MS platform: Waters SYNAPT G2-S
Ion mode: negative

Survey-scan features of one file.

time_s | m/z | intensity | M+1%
174 | 140.108 | 1.2e4 | -
175 | 212.001 | 2.4e5 | 7
175 | 245.011 | 8.9e4 | 8
175 | 430.204 | 2.6e4 | -
175 | 616.196 | 8.5e3 | -
175 | 194.082 | 5.2e3 | -
176 | 445.073 | 1.5e5 | 18
176 | 891.151 | 5.6e4 | 39
176 | 269.044 | 5.4e4 | 15
176 | 877.171 | 1.6e4 | 39
176 | 658.079 | 1.4e4 | 33
176 | 175.024 | 1.0e4 | 8
176 | 113.024 | 5.2e3 | -
178 | 253.049 | 5.8e4 | 14
178 | 165.055 | 2.2e4 | 9
178 | 147.045 | 1.1e4 | -
178 | 714.104 | 8.4e3 | 33
178 | 240.123 | 7.6e3 | 14
178 | 475.083 | 4.9e3 | 20
179 | 361.147 | 4.6e3 | -
180 | 217.107 | 3.4e4 | 10
180 | 345.153 | 1.1e4 | -
181 | 283.059 | 6.7e3 | 16
181 | 245.092 | 5.7e3 | -
182 | 164.035 | 4.6e3 | -
183 | 219.123 | 1.5e4 | 12
183 | 595.158 | 6.7e3 | 25
184 | 447.088 | 2.7e5 | 17
184 | 349.147 | 7.7e4 | 13
184 | 895.180 | 6.0e4 | -
184 | 271.059 | 3.8e4 | 13
184 | 175.024 | 1.2e4 | 7
184 | 660.094 | 8.1e3 | 32
184 | 897.187 | 6.7e3 | -
184 | 797.239 | 5.9e3 | 43
184 | 228.123 | 5.2e3 | 14
184 | 113.024 | 4.7e3 | -
185 | 172.097 | 2.4e5 | 7
185 | 367.181 | 1.0e4 | 17
185 | 361.147 | 7.7e3 | 16
185 | 128.108 | 6.1e3 | -
185 | 642.171 | 5.5e3 | 25
185 | 199.097 | 4.9e3 | -
186 | 308.075 | 7.3e3 | -
189 | 201.112 | 8.6e3 | 6
190 | 591.163 | 5.6e3 | 29
190 | 278.104 | 5.1e3 | -
191 | 347.131 | 1.2e4 | 20
191 | 175.097 | 1.0e4 | 11
192 | 204.065 | 4.6e4 | 10
192 | 244.117 | 1.0e4 | -
192 | 361.147 | 8.4e3 | 15
193 | 281.112 | 7.4e4 | 11
193 | 242.138 | 1.2e4 | 14
193 | 237.122 | 6.5e3 | -
193 | 303.093 | 5.2e3 | -
195 | 383.167 | 2.9e4 | 19
195 | 477.171 | 1.5e4 | -
195 | 345.116 | 1.0e4 | 15
196 | 303.106 | 7.9e3 | -
198 | 445.072 | 1.2e4 | 21
198 | 359.131 | 5.1e3 | 21
200 | 265.117 | 3.0e4 | 13
200 | 322.093 | 5.4e3 | -
201 | 477.171 | 9.3e4 | 22
201 | 361.147 | 2.4e4 | 16
201 | 277.127 | 5.0e3 | 14
202 | 206.081 | 2.8e5 | 9
202 | 121.029 | 2.1e4 | 6
202 | 162.092 | 8.8e3 | -
202 | 435.149 | 8.3e3 | 28
202 | 237.039 | 6.9e3 | 13
203 | 385.183 | 1.3e5 | 15
203 | 295.080 | 1.3e4 | -
204 | 399.162 | 8.1e3 | 17
205 | 433.203 | 6.0e3 | 24
205 | 347.168 | 5.3e3 | 18
208 | 325.138 | 4.4e4 | 14
208 | 266.138 | 1.0e4 | 15
209 | 387.198 | 3.5e5 | 16
209 | 775.400 | 4.1e4 | 34
209 | 449.103 | 1.1e4 | 19
209 | 797.382 | 6.8e3 | 38
209 | 837.306 | 4.8e3 | -
211 | 201.112 | 7.4e3 | 9
211 | 363.162 | 6.1e3 | 17
211 | 433.109 | 4.8e3 | -
212 | 277.127 | 1.1e4 | 11
212 | 445.073 | 4.9e3 | 21
213 | 447.088 | 3.3e4 | 20
215 | 385.183 | 6.6e3 | 21
216 | 325.090 | 1.1e4 | 14
216 | 593.179 | 7.2e3 | 32
217 | 144.045 | 4.5e4 | 9
217 | 306.136 | 1.2e4 | 13
217 | 377.141 | 8.6e3 | 17
217 | 324.154 | 5.7e3 | -
217 | 383.167 | 4.5e3 | 16
218 | 239.127 | 4.9e3 | -
218 | 210.076 | 4.8e3 | -
